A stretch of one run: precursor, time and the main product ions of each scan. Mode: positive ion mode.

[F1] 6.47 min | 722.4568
437.192 100
438.202 20
438.257 14
185.084 13
184.073 12
324.036 10
666.472 9
455.214 9
239.236 9
582.538 9
224.020 9
577.515 9
165.161 9
633.054 9
83.079 8
243.095 8
281.977 8
407.292 8
377.184 8
646.004 8
279.961 8
707.321 8
285.117 7
548.255 7
412.315 7
483.732 7
687.274 7
249.142 7

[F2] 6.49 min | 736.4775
437.195 100
184.072 61
438.199 39
322.269 10
125.000 8
143.092 7
734.590 7
734.573 7
104.105 6
249.839 6
291.218 6
256.819 6
436.174 6
675.259 6
479.340 5
158.949 5
437.280 5
638.418 5
671.102 5
677.259 5
324.168 5
325.319 5
430.692 5
216.123 5
520.575 5
691.017 5
266.958 4
270.170 4

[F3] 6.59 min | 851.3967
437.192 100
438.203 34
437.235 26
575.499 22
339.291 18
322.299 18
808.017 16
718.429 15
483.068 14
435.162 14
517.879 14
186.076 14
706.015 13
785.087 13
371.224 13
354.166 13
673.555 13
544.338 12
591.506 12
618.153 12
102.875 12
355.117 11
645.090 11
675.222 11
258.018 11
499.253 11
576.504 11
709.596 11

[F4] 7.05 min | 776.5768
184.073 100
773.550 24
772.553 18
774.606 15
183.830 15
633.582 14
162.051 13
343.190 13
182.979 13
186.017 12
604.901 12
54.892 11
758.579 11
545.307 11
490.291 11
553.938 11
163.029 10
427.302 10
597.473 10
262.082 10
774.554 10
186.071 10
595.463 10
760.562 9
116.107 9
336.211 9
503.116 9
702.328 9

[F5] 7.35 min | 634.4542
291.234 100
184.073 59
89.058 47
247.207 43
121.064 36
133.084 30
617.422 25
364.286 23
526.288 23
248.218 20
335.266 18
221.141 17
264.273 17
363.218 17
310.158 16
273.225 16
310.207 16
111.086 15
235.134 15
176.866 15
319.281 15
149.084 14
194.002 14
317.993 14
327.195 14
269.178 13
404.226 13
72.958 13

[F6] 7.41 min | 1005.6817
524.371 100
525.377 25
104.107 18
506.362 17
546.346 13
783.606 12
526.280 10
159.910 10
385.132 10
215.119 9
526.365 9
526.396 9
725.535 9
824.531 9
906.249 9
467.364 8
507.373 8
864.422 8
504.296 8
726.588 8
366.140 7
697.459 7
638.237 7
374.029 7
461.252 7
761.585 7
547.369 7
859.514 7

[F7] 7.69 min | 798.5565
184.073 100
204.089 21
798.562 21
185.077 20
738.482 20
739.475 20
613.590 17
795.541 15
264.268 14
614.485 14
737.471 14
613.500 14
794.617 12
795.609 12
612.478 11
660.607 11
796.544 11
740.473 10
204.126 10
343.216 9
121.097 9
736.481 9
164.011 9
599.486 9
59.004 8
408.152 8
521.450 8
506.368 8

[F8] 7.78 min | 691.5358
550.520 100
547.464 38
184.071 37
551.525 30
552.519 24
125.000 20
81.067 18
347.264 16
371.155 16
546.222 16
341.296 15
393.258 15
469.068 14
254.159 14
218.039 14
417.217 14
571.388 14
264.269 14
365.170 14
395.291 13
578.400 13
282.274 12
531.031 12
563.047 12
591.501 12
299.313 12
473.331 12
427.035 11

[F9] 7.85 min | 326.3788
326.381 100
186.220 71
194.029 15
202.102 15
201.087 15
184.203 14
185.207 14
187.219 14
184.070 11
100.107 11
80.050 11
298.318 10
191.088 10
146.082 8
197.092 8
214.100 7

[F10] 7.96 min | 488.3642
488.362 100
184.071 54
190.106 43
212.040 39
284.221 39
183.197 39
217.083 39
124.998 35
362.289 35
206.061 35
219.070 35
472.419 35
93.008 32
221.206 31
485.386 31
109.109 30
254.200 30
305.161 30
343.224 30
358.229 30
453.269 30
149.130 29
306.165 29
420.219 29
211.091 28
372.309 28
64.022 28
322.185 28

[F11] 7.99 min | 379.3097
379.311 100
195.092 12
182.081 11
184.071 8
149.104 7
265.172 6
359.343 6
183.092 6
209.101 5
75.985 5
155.952 5
343.234 5
98.983 5
114.068 5
170.099 5
163.126 4
196.093 4
293.195 4
302.136 4
372.254 4
147.114 4
168.042 4
173.097 4
210.107 4
107.077 4
132.088 4
135.077 4
154.934 4

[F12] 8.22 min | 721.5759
184.072 100
577.520 43
578.526 27
542.488 18
185.078 12
576.505 12
264.267 10
138.059 8
666.483 7
263.233 6
153.887 6
339.289 6
721.568 5
462.256 5
561.346 5
186.074 5
146.977 5
266.254 5
86.092 5
125.000 5
235.167 5
144.059 5
308.290 5
104.105 4
278.188 4
301.246 4
627.535 4
574.573 4

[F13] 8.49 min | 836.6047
184.074 100
836.608 18
575.501 11
833.557 10
140.067 10
577.512 9
782.574 9
495.400 9
366.136 8
653.470 8
576.510 8
778.603 8
579.518 8
832.593 7
818.578 7
723.509 7
233.023 7
834.654 7
107.083 6
124.854 6
125.067 6
519.391 6
522.149 6
832.637 6
783.571 6
215.140 6
419.307 6
671.640 6

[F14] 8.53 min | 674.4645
267.123 100
323.185 82
184.073 31
415.176 31
527.310 30
268.125 26
527.303 21
324.190 20
433.192 19
471.239 17
219.170 16
472.243 16
434.199 15
489.255 14
545.315 14
264.270 13
535.472 12
536.500 11
578.526 11
520.158 10
465.343 10
151.120 10
354.268 10
413.309 10
267.007 10
546.377 10
602.425 10
672.627 10

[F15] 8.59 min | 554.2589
554.256 100
419.186 31
349.918 13
277.211 12
177.114 11
285.104 10
421.304 10
184.073 10
198.059 10
140.067 9
126.029 9
282.278 9
383.379 9
86.096 9
433.368 9
407.308 9
236.975 9
122.031 8
308.196 8
407.204 8
525.894 8
194.093 8
339.283 8
403.830 8
551.158 8
121.086 8
261.201 8
280.158 8

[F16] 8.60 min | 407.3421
407.341 100
184.073 12
182.081 12
264.265 6
307.220 5
102.090 4
196.805 4
197.109 4
185.077 4
125.002 4
131.000 4
201.016 4
334.271 4
332.213 3
316.169 3
265.279 3
183.087 3
374.363 3
225.152 3
318.063 3
147.105 3
227.041 3
267.270 3
331.210 3
84.075 3
86.090 3
163.159 3
179.830 3

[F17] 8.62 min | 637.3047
581.243 100
393.087 51
637.301 48
525.184 44
582.250 43
337.022 28
526.185 27
184.072 20
147.115 17
394.090 14
449.147 13
239.045 13
470.114 12
252.270 12
339.288 12
469.114 12
527.180 11
264.267 11
581.330 10
634.585 10
583.248 10
260.254 10
337.900 9
339.045 9
181.021 9
341.326 9
104.104 9
282.276 9

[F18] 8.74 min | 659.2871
659.289 100
583.249 22
639.307 16
184.077 10
168.143 10
123.116 9
526.190 9
578.382 9
313.126 9
502.501 9
235.106 9
523.863 8
388.173 8
413.046 8
97.101 8
251.227 8
287.239 8
89.068 8
161.091 8
323.271 7
581.256 7
527.200 7
652.279 7
313.024 7
393.086 7
619.776 7
364.138 7
656.516 7

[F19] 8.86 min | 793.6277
184.073 100
250.178 22
236.160 19
221.174 15
737.473 11
251.178 11
266.173 8
606.552 8
185.073 7
605.557 7
790.553 6
408.308 6
124.996 6
614.480 6
222.177 6
146.979 6
220.163 6
773.547 5
187.076 5
362.305 5
186.079 5
99.048 4
651.536 4
406.302 4
221.222 4
791.548 4
738.479 4
389.306 4

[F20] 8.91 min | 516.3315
516.328 100
248.128 45
175.109 32
220.133 28
456.305 28
230.117 23
261.112 23
266.138 20
394.354 20
107.083 17
202.126 16
262.256 15
184.073 15
217.127 15
221.144 15
263.117 15
267.179 15
434.296 15
121.061 15
191.116 15
205.124 14
88.041 14
248.166 14
193.128 13
340.280 13
238.149 13
239.242 13
470.365 13

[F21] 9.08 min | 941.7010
939.683 100
941.700 33
185.072 25
937.666 23
293.210 20
938.671 20
184.073 18
760.587 18
146.977 16
939.460 15
761.569 15
798.507 15
480.303 14
741.589 14
757.547 14
783.585 14
495.397 13
646.470 13
696.473 13
182.082 12
880.606 12
801.188 12
109.098 12
469.385 12
804.596 12
901.516 12
834.557 12
308.008 11

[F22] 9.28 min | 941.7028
939.689 100
941.714 53
184.073 29
785.622 22
741.573 20
631.556 19
124.914 14
556.509 14
799.597 14
554.234 13
938.657 13
507.365 13
519.329 13
629.471 12
821.545 12
924.697 12
218.189 12
682.365 12
313.274 12
368.251 11
611.461 11
742.557 11
729.449 11
571.291 11
792.531 11
119.082 11
470.404 11
739.566 11

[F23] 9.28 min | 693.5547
184.072 100
552.535 71
553.538 44
550.522 35
383.333 19
185.078 16
552.626 14
551.510 11
439.203 10
412.889 10
691.410 10
377.262 10
208.133 10
301.226 9
181.793 9
326.302 9
418.380 9
434.239 9
277.119 9
365.221 9
230.110 8
309.206 8
86.090 8
168.169 8
182.155 8
690.481 8
121.104 8
547.493 8

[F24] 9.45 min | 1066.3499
703.574 100
725.561 62
704.585 57
184.074 45
705.578 19
726.566 19
666.486 17
706.581 13
185.069 13
1063.706 12
665.512 12
183.989 12
562.563 11
824.562 10
462.035 9
725.674 9
725.996 9
728.504 9
758.559 9
728.565 9
398.420 8
677.607 8
727.548 8
810.534 8
807.532 8
1052.813 8
583.543 8
332.374 7

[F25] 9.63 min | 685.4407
685.445 100
493.395 25
339.284 22
164.008 19
175.119 16
299.258 16
107.079 15
125.092 15
241.189 15
213.144 15
375.757 14
439.204 14
544.468 14
141.092 14
87.043 14
189.110 14
627.490 14
323.142 13
494.387 13
588.525 13
242.132 13
243.211 13
351.252 13
551.326 13
608.387 13
550.505 13
620.657 13
124.091 13

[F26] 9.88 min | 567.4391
248.127 100
266.137 53
425.387 25
267.142 23
310.315 23
230.117 22
174.123 21
202.122 21
77.043 21
249.134 20
175.125 20
108.077 18
147.117 17
271.142 16
282.275 16
158.090 15
379.276 15
184.073 14
51.936 14
485.387 14
248.174 14
338.311 14
200.135 13
177.085 13
193.125 13
95.084 13
133.063 13
124.111 12

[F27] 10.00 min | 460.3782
460.375 100
418.332 30
184.068 10
324.140 10
419.332 9
284.145 9
418.091 9
421.811 9
401.294 9
299.104 8
154.084 8
272.151 8
457.278 8
458.448 8
251.848 7
304.259 7
417.352 7
420.338 7
315.332 6
458.486 6

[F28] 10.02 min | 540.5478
284.298 100
284.279 76
285.306 76
282.282 74
538.541 72
276.282 62
264.268 60
522.528 51
269.299 48
157.104 46
303.317 44
355.766 44
142.116 44
402.346 41
235.110 40
297.292 40
523.523 40
238.247 39
431.513 39
206.150 38
95.088 37
212.115 36
282.328 36
284.288 35
405.330 35
281.290 34
339.185 34
448.332 34

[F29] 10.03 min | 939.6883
939.686 100
937.677 66
547.405 25
647.491 21
239.239 21
507.371 18
727.565 17
293.216 16
627.457 15
269.002 14
259.210 14
277.231 13
935.795 13
780.088 13
287.121 12
111.080 12
495.411 12
171.107 11
614.039 11
867.721 11
887.699 11
936.649 11
131.085 11
336.222 11
607.490 11
256.172 11
464.229 11
797.580 11

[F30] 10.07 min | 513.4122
513.411 100
96.087 10
95.086 9
451.784 8
123.116 8
231.145 8
384.387 8
211.146 7
491.241 7
384.328 7
307.805 7
142.156 7
474.414 7
288.193 6
469.334 6
130.082 6
159.063 6
422.070 6
488.074 6
184.075 6
207.104 6
229.136 6
383.176 6
487.336 6
510.243 6
278.887 5
377.964 5
434.714 5

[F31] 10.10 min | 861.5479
471.237 100
415.176 94
527.302 78
472.240 51
184.074 50
637.298 35
581.237 33
416.180 30
731.406 28
528.303 27
563.225 27
564.230 25
675.355 23
582.246 22
577.527 21
583.359 20
339.286 19
605.564 19
726.580 18
859.625 18
599.500 17
452.287 17
267.146 17
165.117 16
858.654 16
693.360 16
732.412 16
857.578 16

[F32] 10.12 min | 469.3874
469.388 100
406.343 16
89.055 14
360.698 11
181.075 10
188.108 10
100.110 9
212.254 9
426.194 9
149.133 9
312.220 9
442.266 9
100.070 9
275.113 9
368.354 8
270.232 8
212.196 8
414.255 7
254.251 7
264.263 7
464.327 7
466.484 7
141.127 7
412.331 7
133.100 6
406.247 6
429.022 6
466.433 6

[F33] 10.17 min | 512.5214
512.521 100
132.102 21
86.096 18
336.812 16
468.185 14
263.216 14
265.148 14
478.200 13
237.147 12
470.394 12
476.723 12
253.130 12
380.368 12
92.991 12
175.151 12
459.430 12
106.071 12
495.542 12
498.609 12
510.495 11
293.212 11
119.080 11
248.132 11
256.271 11
415.813 11
509.041 11
376.227 11
381.331 10

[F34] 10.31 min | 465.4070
423.360 100
280.297 20
424.361 19
326.307 17
182.152 15
463.411 15
324.289 14
423.449 14
106.071 14
226.255 12
404.198 12
296.326 11
425.360 11
96.083 10
465.403 10
212.060 10
432.215 9
329.159 9
81.065 9
89.055 9
149.188 9
133.084 8
421.345 8
423.024 8
194.093 8
322.346 8
381.311 8
389.240 8

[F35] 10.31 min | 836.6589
836.654 100
184.072 78
780.551 30
157.122 17
834.594 17
173.131 15
769.724 15
833.634 14
185.083 14
832.608 13
229.137 13
535.385 13
833.581 13
264.292 13
649.592 13
666.474 13
83.081 13
532.402 13
269.015 12
618.604 12
239.230 12
467.257 12
559.365 12
647.567 12
656.623 12
429.092 12
832.726 12
61.894 12

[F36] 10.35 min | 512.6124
512.614 100
495.504 14
510.462 13
166.153 13
288.904 13
460.499 12
247.232 12
266.181 11
460.221 11
411.388 10
496.566 10
449.899 10
323.401 10
483.584 10
354.878 9
381.416 9
382.394 9
220.164 9
283.321 9
311.345 9
413.350 9
382.436 8
422.724 8
284.350 8
256.314 8
381.186 8
508.125 8
363.855 7

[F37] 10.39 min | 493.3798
405.327 100
433.323 74
406.332 60
451.334 40
253.044 34
434.323 32
309.105 31
452.333 26
365.169 24
381.800 20
493.385 16
395.808 14
404.965 12
188.067 12
231.124 12
203.099 12
183.084 11
107.083 11
382.387 11
404.829 10
406.377 10
433.381 10
226.263 10
307.268 10
147.119 9
262.259 9
407.316 9
232.747 9

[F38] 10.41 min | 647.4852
647.484 100
264.269 32
645.465 17
644.605 12
335.222 10
359.355 10
282.278 9
265.271 8
281.140 8
447.359 8
628.276 8
247.241 8
643.515 8
111.115 8
118.095 8
196.053 8
123.125 7
413.243 7
269.248 7
262.259 7
388.326 7
313.278 7
333.203 7
535.382 7
645.530 7
375.291 7
390.240 7
632.744 7

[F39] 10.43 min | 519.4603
519.459 100
407.316 31
295.167 11
166.122 10
181.081 9
79.064 9
266.318 8
408.320 8
414.499 8
394.974 7
516.530 7
405.414 7
409.316 7
516.787 7
205.146 7
338.243 7
208.167 7
185.165 7
516.585 6
380.437 6
517.542 6
294.247 6
517.398 6
502.574 6
408.385 6
291.158 6
501.580 5
407.402 5

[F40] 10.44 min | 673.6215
673.621 100
671.605 39
391.321 17
671.706 16
563.487 16
564.501 13
670.723 12
575.606 12
351.314 12
369.343 10
226.157 10
336.282 10
386.107 10
119.108 10
562.547 10
123.138 10
585.632 10
612.637 10
339.359 9
597.638 9
105.049 9
192.174 9
189.157 9
337.289 9
151.140 9
561.502 9
579.294 9
81.082 9

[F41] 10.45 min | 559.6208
559.620 100
556.669 17
366.392 13
557.685 13
519.508 13
120.101 13
133.133 12
219.133 12
557.577 12
538.297 12
281.277 11
317.153 11
475.503 11
415.406 10
448.353 10
553.477 10
557.469 10
446.288 10
217.145 10
285.175 9
167.118 9
517.140 9
360.400 9
556.516 9
208.176 8
189.204 8
556.632 8
557.652 8

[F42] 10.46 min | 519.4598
519.461 100
407.312 23
295.167 10
408.315 9
133.109 7
363.248 7
199.092 7
241.208 6
153.087 6
102.080 6
198.201 6
408.350 6
251.092 6
155.038 6
181.083 6
292.170 6
517.472 5
387.413 5
462.488 5
110.088 5
195.045 5
334.331 5
500.583 5
516.602 5
517.584 5
178.197 4
264.319 4
430.512 4

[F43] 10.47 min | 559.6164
559.619 100
519.506 23
520.510 17
178.115 10
183.208 10
265.212 10
269.233 9
517.490 9
95.099 8
175.159 8
406.401 8
425.753 8
557.681 8
521.679 8
419.316 8
154.112 8
423.287 8
467.280 7
523.565 6
500.612 6
320.343 6
526.412 6
541.591 6
446.330 6
555.789 6
557.140 6
557.603 6
190.099 6

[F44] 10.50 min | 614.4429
614.441 100
502.311 51
503.322 24
313.276 14
427.406 13
612.646 11
204.146 11
390.186 11
390.252 9
340.299 9
52.930 8
173.021 8
178.131 8
233.084 8
382.710 8
425.079 8
610.618 8
612.518 8
569.937 8
571.424 8
79.048 7
277.181 7
387.813 7
315.279 7
363.209 7
505.331 7
270.255 7
435.241 7

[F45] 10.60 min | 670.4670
119.083 100
95.081 79
533.418 78
537.541 46
259.210 45
340.293 44
197.995 43
227.128 43
99.082 42
295.221 42
533.376 42
203.093 41
98.105 41
142.095 41
212.112 41
111.040 39
583.450 39
477.348 39
113.132 38
229.140 38
279.230 38
339.296 38
252.287 38
533.516 38
632.619 38
203.172 37
391.347 37
276.116 36

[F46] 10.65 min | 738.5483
738.546 100
184.073 49
599.500 17
577.508 15
313.270 13
556.506 10
735.481 8
439.338 8
549.545 8
561.540 8
637.575 8
721.604 8
193.086 8
736.557 8
434.719 8
267.319 7
734.574 7
542.479 7
736.674 7
81.067 7
186.079 7
145.098 7
155.177 7
164.004 7
83.935 7
101.069 7
120.964 7
185.091 6

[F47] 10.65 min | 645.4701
645.470 100
389.233 21
643.543 19
313.280 14
333.210 14
610.458 12
642.538 12
643.531 11
310.221 11
125.071 11
251.248 11
613.074 11
643.173 11
209.083 10
272.006 10
293.230 10
221.235 10
390.237 10
237.064 9
642.610 9
408.389 9
462.269 9
643.452 9
121.095 9
264.263 9
296.233 9
181.051 8
195.138 8

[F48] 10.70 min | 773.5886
184.073 100
773.585 62
771.589 24
630.546 16
333.201 9
489.365 7
197.080 7
628.528 7
111.090 7
631.570 7
718.813 7
91.051 6
479.376 6
627.462 6
124.086 6
339.283 6
171.110 6
195.094 6
89.057 6
633.575 6
265.168 6
705.472 6
117.065 6
514.320 6
186.120 6
293.220 6
390.338 6
168.089 6

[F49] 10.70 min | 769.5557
184.073 100
627.532 97
164.006 54
341.303 48
439.381 37
577.521 26
494.398 25
628.543 24
277.212 24
766.581 23
203.182 23
146.982 23
767.618 22
468.390 22
605.474 21
767.553 19
631.560 19
475.344 19
333.209 19
294.225 18
578.528 18
293.213 17
93.067 17
185.073 17
710.505 17
86.092 16
471.370 16
125.000 16

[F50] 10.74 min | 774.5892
184.073 100
774.591 38
772.573 36
771.577 24
772.624 21
185.077 18
335.215 14
577.516 13
109.102 12
439.383 11
153.131 11
633.583 10
428.141 10
197.079 9
173.136 9
133.081 9
85.035 8
168.899 8
497.368 8
283.264 8
317.227 8
489.364 8
517.356 8
689.622 8
716.805 8
287.276 8
491.392 8
492.406 8

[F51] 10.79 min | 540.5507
540.551 100
282.279 67
283.283 41
264.270 22
300.313 18
295.221 15
95.089 13
284.171 12
266.932 12
321.265 12
284.289 12
331.301 12
327.207 11
195.119 10
423.228 10
79.050 10
521.123 10
255.245 10
499.275 10
265.270 9
279.237 9
301.315 9
436.340 9
282.061 9
538.537 9
310.308 9
538.615 9
160.111 8

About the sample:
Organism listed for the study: Homo sapiens
MS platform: maXis
Preparation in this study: Sputum-derived communities cultured in tubes, sectioned by depth, extracted with solvent; LC-MS/MS on a Bruker maXis.
Material: sputum culture section
Treatment: tobramycin
Dataset: 3D WinCF Tubes
Repository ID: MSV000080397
